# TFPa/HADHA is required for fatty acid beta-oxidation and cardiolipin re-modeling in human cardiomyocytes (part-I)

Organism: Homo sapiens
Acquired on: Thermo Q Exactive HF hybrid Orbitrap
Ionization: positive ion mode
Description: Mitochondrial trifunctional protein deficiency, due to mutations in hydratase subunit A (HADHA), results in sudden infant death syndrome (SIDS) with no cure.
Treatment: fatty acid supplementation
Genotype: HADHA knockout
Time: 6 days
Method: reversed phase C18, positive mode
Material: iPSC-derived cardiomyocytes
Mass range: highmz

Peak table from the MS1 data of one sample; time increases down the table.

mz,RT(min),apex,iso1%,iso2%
1680.0571,4.33,2.1e5,105,59
1796.0940,4.33,1.3e5,-,-
1809.0405,4.33,1.1e5,-,-
1382.7761,4.33,1.1e5,154,-
1789.5511,4.33,9.2e4,160,-
1830.0224,4.33,9.0e4,93,71
1659.0731,4.33,8.9e4,-,-
1800.5395,4.33,8.4e4,126,-
1824.0241,4.33,7.5e4,97,-
1357.7711,4.33,7.1e4,150,-
1596.0812,4.33,6.8e4,88,48
1611.0424,4.33,6.5e4,93,-
1811.5401,4.33,6.4e4,203,-
1781.0024,4.33,5.6e4,-,-
1846.9935,4.33,5.5e4,85,71
1778.5532,4.33,5.5e4,-,-
1893.9996,4.33,5.5e4,109,-
1758.0263,4.33,5.3e4,102,-
1380.7705,4.33,5.1e4,-,-
1844.9781,4.33,4.8e4,124,-
1775.5263,4.33,4.6e4,112,-
1736.0078,4.33,4.4e4,-,-
1346.7764,4.33,4.4e4,81,-
1841.5142,4.33,4.4e4,61,-
1797.5260,4.33,4.2e4,124,-
1871.9919,4.33,4.1e4,-,-
1808.5141,4.33,4.0e4,120,-
1814.5595,4.33,1.2e5,67,26
1836.5364,4.33,6.3e4,100,-
1738.0976,4.33,6.2e4,-,-
1833.5249,4.33,4.1e4,78,-
1787.1199,4.34,2.0e5,114,67
1808.0373,4.34,1.4e5,-,-
1692.0397,4.34,1.2e5,66,-
1730.0696,4.34,1.2e5,89,44
1826.0503,4.34,1.1e5,58,-
1372.2869,4.34,1.0e5,41,-
1826.5520,4.34,9.1e4,-,-
1372.7895,4.34,8.3e4,38,-
1786.9930,4.34,7.1e4,-,-
